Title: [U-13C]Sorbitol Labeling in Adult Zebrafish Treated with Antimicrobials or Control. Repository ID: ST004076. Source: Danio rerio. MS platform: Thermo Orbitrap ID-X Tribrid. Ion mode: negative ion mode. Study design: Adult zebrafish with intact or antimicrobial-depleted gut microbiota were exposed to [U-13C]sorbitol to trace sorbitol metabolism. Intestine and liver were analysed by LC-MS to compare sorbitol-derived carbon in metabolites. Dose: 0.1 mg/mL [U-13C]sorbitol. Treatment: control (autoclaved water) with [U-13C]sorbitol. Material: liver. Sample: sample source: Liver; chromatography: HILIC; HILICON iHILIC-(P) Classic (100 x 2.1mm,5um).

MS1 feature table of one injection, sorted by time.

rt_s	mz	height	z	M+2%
139	132.868	9.1e4	-	-
139	258.044	9.0e4	-	-
139	290.107	8.7e4	-	-
139	205.035	8.5e4	-	-
139	173.082	7.9e4	-	-
139	132.825	7.8e4	-	-
139	101.061	7.6e4	-	-
139	207.012	5.9e4	-	-
139	181.992	5.7e4	-	-
139	171.066	5.5e4	-	-
139	78.959	5.4e4	-	-
139	199.007	5.2e4	-	-
139	362.164	4.8e4	-	-
139	261.044	1.0e5	-	-
139	233.030	9.7e4	1	-
139	132.827	9.6e4	-	-
139	236.004	5.4e4	-	-
139	261.007	4.4e4	-	-
139	478.294	4.3e4	-	-
139	202.079	1.8e4	-	-
140	283.264	4.1e4	-	-
140	177.040	2.4e4	-	-
140	359.078	2.3e4	-	-
140	250.093	2.1e4	-	-
140	556.351	2.0e4	-	-
140	243.009	1.7e4	-	-
140	268.030	1.6e4	-	-
140	417.322	1.6e4	-	-
140	368.281	1.5e4	-	-
140	270.101	1.5e4	-	-
140	626.346	1.1e4	-	-
140	134.047	1.0e5	-	-
140	135.045	2.4e4	-	-
140	389.291	1.4e4	-	-
140	156.001	8.0e3	-	-
140	166.051	7.4e3	-	-
140	125.036	6.0e3	-	-
140	179.092	5.4e3	-	-
140	223.064	3.9e3	-	-
140	227.201	7.5e3	-	-
140	101.061	5.7e3	-	-
140	612.335	3.0e3	-	-
141	281.248	7.5e3	-	-
141	279.232	5.7e3	-	-
141	186.085	5.1e3	-	-
141	327.234	4.3e3	-	-
141	199.170	4.1e3	-	-
141	136.863	2.9e3	-	-
141	124.051	5.7e3	-	-
141	327.232	3.4e3	-	-
142	496.268	3.8e3	-	-
142	185.082	7.1e4	-	-
142	124.052	7.4e3	-	-
142	165.055	3.5e3	-	-
142	177.041	2.9e3	-	-
143	115.040	6.0e4	-	-
143	114.019	4.6e3	-	-
143	192.087	3.1e3	-	-
143	200.129	2.9e3	-	-
144	145.051	4.0e4	-	-
144	116.072	4.3e3	-	-
144	341.160	2.9e3	-	-
146	125.900	3.2e4	-	-
146	281.250	3.0e3	-	-
147	127.898	3.8e3	-	-
147	121.030	4.2e4	-	-
147	233.031	6.4e3	-	-
147	193.087	5.2e3	-	-
147	172.098	5.0e3	-	-
147	99.008	4.2e3	-	-
148	88.041	3.3e3	-	-
148	180.034	1.1e4	-	-
148	101.061	4.0e3	-	-
150	141.020	9.4e3	-	-
150	308.100	3.8e3	-	-
150	155.005	3.5e3	-	-
150	151.043	5.6e3	1	-
151	157.123	4.6e4	-	-
151	127.040	9.2e3	-	-
151	115.077	4.1e3	-	-
151	130.087	1.7e4	1	-
151	147.030	4.0e3	-	-
152	99.008	5.4e3	-	-
153	85.030	6.6e4	-	-
153	180.030	8.5e3	1	-
153	130.059	3.4e3	-	-
153	225.051	3.3e3	-	-
154	115.076	4.7e3	-	-
154	174.956	3.3e3	-	-
154	125.900	2.2e4	-	-
154	88.041	5.2e3	-	-
154	101.025	3.5e3	-	-
155	151.043	4.4e3	-	-
157	111.023	3.5e3	-	-
157	96.960	3.5e3	-	-
157	124.992	9.0e4	-	-
157	116.934	5.9e3	-	-
157	173.424	2.8e3	-	-
158	96.960	3.2e3	-	-
159	186.115	2.9e3	-	-
161	99.009	8.1e3	-	-
162	101.025	3.1e3	-	-
162	87.009	4.7e3	-	-
163	136.863	3.3e3	-	-
163	203.032	3.2e3	-	-
163	173.424	3.0e3	-	-
165	82.041	6.6e3	-	-
165	118.059	2.9e3	-	-
165	71.014	4.9e4	1	-
166	246.008	3.1e3	-	-
166	117.020	3.0e3	-	-
166	102.056	2.9e3	-	-
167	99.009	1.1e4	-	-
169	186.113	1.5e4	1	-
170	151.043	4.8e3	-	-
171	101.061	5.5e3	-	-
171	143.991	6.5e3	-	-
171	124.984	2.8e3	-	-
172	145.087	1.1e4	1	-
172	116.972	3.4e3	-	-
172	75.009	2.8e3	-	-
172	88.040	5.8e3	-	-
172	96.970	5.0e3	-	-
173	376.307	4.1e3	1	-
173	146.969	2.9e3	-	-
174	99.009	1.1e4	-	-
174	73.030	5.4e4	-	-
175	267.108	1.1e4	-	-
175	99.006	3.3e3	-	-
175	223.020	3.0e3	-	-
175	159.066	1.0e4	-	-
175	498.326	4.0e3	1	-
175	109.041	3.9e3	-	-
176	89.024	7.0e4	-	-
176	146.908	1.3e4	-	-
176	155.874	4.3e3	-	-
177	148.906	4.6e3	-	-
177	209.949	3.8e3	-	-
178	99.009	1.2e4	-	-
178	147.030	3.2e3	-	-
178	114.936	1.2e4	-	-
179	156.991	2.0e4	-	-
179	142.020	1.6e4	-	-
179	128.010	3.6e3	-	-
179	280.086	2.8e3	-	-
180	115.040	9.4e4	1	-
180	166.054	2.9e3	-	-
181	83.025	1.0e5	1	-
181	147.030	3.8e3	-	-
181	118.993	1.4e4	-	-
182	133.992	8.0e3	-	-
183	99.009	9.0e3	-	-
183	141.021	5.1e3	-	-
183	82.041	3.0e3	-	-
183	281.060	3.2e3	1	-
184	120.038	2.7e4	-	-
185	125.024	5.6e3	-	-
185	173.423	3.0e3	-	-
186	99.020	9.3e3	-	-
186	237.091	2.9e3	-	-
187	234.081	9.6e4	1	3
187	297.076	6.8e3	1	-
187	147.066	2.7e4	1	-
187	114.936	1.0e4	-	-
188	146.969	3.5e3	-	-
188	173.045	3.4e3	-	-
188	105.038	3.1e3	-	-
188	73.030	2.9e3	-	-
189	177.023	8.5e4	1	2
189	99.009	1.6e4	-	-
189	119.032	3.7e3	-	-
189	124.041	3.0e3	-	-
189	127.003	7.7e3	-	-
190	76.970	3.4e3	-	-
190	178.026	3.0e3	-	-
192	89.024	6.4e4	1	1
192	212.002	1.2e4	-	-
192	114.936	9.8e3	-	-
193	137.036	1.7e4	1	-
193	172.958	3.9e3	-	-
193	98.061	3.5e3	-	-
193	102.056	3.2e3	-	-
194	127.004	6.8e4	1	-
194	166.054	2.9e3	-	-
194	83.014	3.9e3	-	-
194	109.041	3.9e3	-	-
195	134.047	6.1e4	-	-
195	142.051	1.3e4	-	-
195	337.041	4.7e3	-	-
195	98.025	3.6e3	-	-
197	68.996	1.9e4	-	-
197	145.017	6.0e3	-	-
197	128.010	3.4e3	-	-
197	151.043	4.6e3	-	-
198	326.111	3.8e4	1	-
198	329.085	1.0e4	1	-
198	266.089	5.0e3	-	-
198	75.009	4.3e3	-	-
198	146.969	4.1e3	-	-
200	302.066	3.6e3	1	46
